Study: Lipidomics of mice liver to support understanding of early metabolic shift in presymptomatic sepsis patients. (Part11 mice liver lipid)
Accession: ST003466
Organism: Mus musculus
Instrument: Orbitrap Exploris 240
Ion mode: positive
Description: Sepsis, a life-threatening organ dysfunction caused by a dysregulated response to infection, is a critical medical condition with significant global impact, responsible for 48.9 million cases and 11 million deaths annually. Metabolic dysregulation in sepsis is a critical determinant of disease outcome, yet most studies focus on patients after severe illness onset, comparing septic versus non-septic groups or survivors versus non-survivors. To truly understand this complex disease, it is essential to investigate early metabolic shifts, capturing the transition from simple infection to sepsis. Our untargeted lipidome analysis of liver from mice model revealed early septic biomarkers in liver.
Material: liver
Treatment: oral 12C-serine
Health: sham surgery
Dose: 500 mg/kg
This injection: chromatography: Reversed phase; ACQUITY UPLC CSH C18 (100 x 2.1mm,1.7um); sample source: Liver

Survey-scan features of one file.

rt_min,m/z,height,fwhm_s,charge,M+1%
13.93,1131.350,9.7e6,4,1,81
13.93,1130.349,7.7e6,5,-,-
13.93,1222.530,7.5e6,3,-,-
13.93,1222.197,7.1e6,3,-,-
13.93,1221.198,6.2e6,3,3,119
13.93,1242.275,5.7e6,3,1,98
13.93,1241.274,4.5e6,3,-,-
13.93,1116.243,4.0e6,3,1,105
13.94,1135.254,7.4e6,5,1,91
13.94,1186.308,5.6e6,3,1,50
13.94,801.684,5.3e6,5,1,48
13.94,1118.241,4.8e6,4,1,71
13.95,736.543,1.5e7,54,-,-
13.95,1190.314,7.6e6,5,1,114
13.96,1326.228,7.9e6,21,-,-
13.97,1040.336,2.7e8,4,1,100
13.97,1096.399,1.4e7,3,1,109
13.97,1328.226,1.0e7,21,-,-
13.97,1237.177,1.0e7,3,1,94
13.97,1236.176,7.4e6,4,-,-
13.97,1068.366,5.3e6,3,1,97
13.97,1330.225,5.1e6,21,-,-
13.98,1056.276,1.1e7,3,1,98
13.98,818.225,4.1e6,3,-,-
14.01,860.326,1.1e7,4,1,86
14.03,1176.210,6.5e7,4,1,111
14.03,1232.272,1.6e7,4,1,114
14.03,1204.238,5.3e6,5,1,108
14.03,1218.256,4.0e6,4,1,98
14.04,1074.287,1.2e7,5,1,98
14.10,1116.243,4.7e7,3,1,109
14.10,1172.306,9.5e6,3,1,111
14.10,634.614,4.7e6,3,1,44
14.10,1144.273,4.2e6,4,1,104
14.12,1329.226,7.6e6,22,-,-
14.13,996.309,3.0e7,3,1,98
14.13,1327.228,8.9e6,22,-,-
14.15,1176.210,3.5e7,3,1,114
14.16,1232.273,1.2e7,4,1,115
14.17,832.240,1.6e7,3,1,76
14.18,966.226,1.9e7,3,1,92
14.18,737.546,6.9e6,63,-,-
14.18,816.299,6.2e6,3,1,61
14.20,202.078,1.5e7,3,1,10
14.21,1294.365,6.2e8,4,1,125
14.21,1350.427,6.9e7,3,1,123
14.21,1322.396,1.6e7,4,1,120
14.21,1336.405,8.9e6,4,1,131
14.21,1295.567,5.2e6,4,1,104
14.21,1295.204,4.8e6,3,1,100
14.21,1294.163,4.1e6,4,1,125
14.22,815.700,9.8e6,5,1,55
14.26,619.527,2.1e7,4,1,41
14.26,614.572,8.6e6,4,1,48
14.26,579.535,6.4e6,3,1,38
14.26,1216.065,6.0e6,3,1,85
14.26,635.501,5.8e6,4,1,45
14.29,1056.275,1.3e7,5,1,103
14.30,1114.355,1.9e8,3,1,105
14.30,1170.417,1.3e7,3,1,106
14.33,744.593,1.1e7,4,1,53
14.33,749.548,6.8e6,4,1,54
14.33,1131.296,6.6e6,4,1,98
14.33,1130.295,5.7e6,4,-,-
14.38,648.629,4.5e7,4,1,47
14.38,670.611,3.0e7,4,1,46
14.38,721.718,1.3e7,4,1,48
14.38,630.618,1.2e7,4,1,46
14.38,686.585,4.4e6,5,1,46
14.40,622.614,1.1e7,4,1,41
14.41,934.345,9.8e6,3,1,85
14.41,644.596,8.8e6,5,1,43
14.43,1266.261,7.3e6,16,1,121
14.43,1206.293,4.6e6,5,1,116
14.44,1056.276,7.9e6,5,1,103
14.45,1368.384,3.9e8,4,1,130
14.45,1425.446,6.3e7,4,1,111
14.45,1424.446,4.5e7,4,-,-
14.45,1071.329,1.9e7,4,1,93
14.45,1070.328,1.7e7,4,-,-
14.45,1396.411,9.6e6,5,1,125
14.45,1411.425,8.0e6,4,1,94
14.45,1410.423,5.6e6,4,-,-
14.45,202.078,5.3e6,5,1,16
14.55,906.259,8.0e6,3,1,89
14.57,269.226,1.2e7,5,1,21
14.59,1188.373,1.2e8,4,1,115
14.59,1245.437,1.3e7,4,1,96
14.59,1244.436,1.0e7,4,-,-
14.62,1206.300,6.6e6,6,1,95
14.62,1205.314,4.3e6,4,-,-
14.67,1442.403,2.0e8,3,1,135
14.67,1498.465,7.1e6,5,1,113
14.68,1470.430,5.4e6,5,1,123
14.74,1144.347,8.6e6,4,1,109
14.75,1008.364,6.7e6,3,1,96
14.77,647.559,1.0e7,4,1,43
14.77,642.603,4.6e6,4,1,44
14.85,1262.393,8.3e7,4,1,120
14.85,1318.455,8.5e6,4,1,128
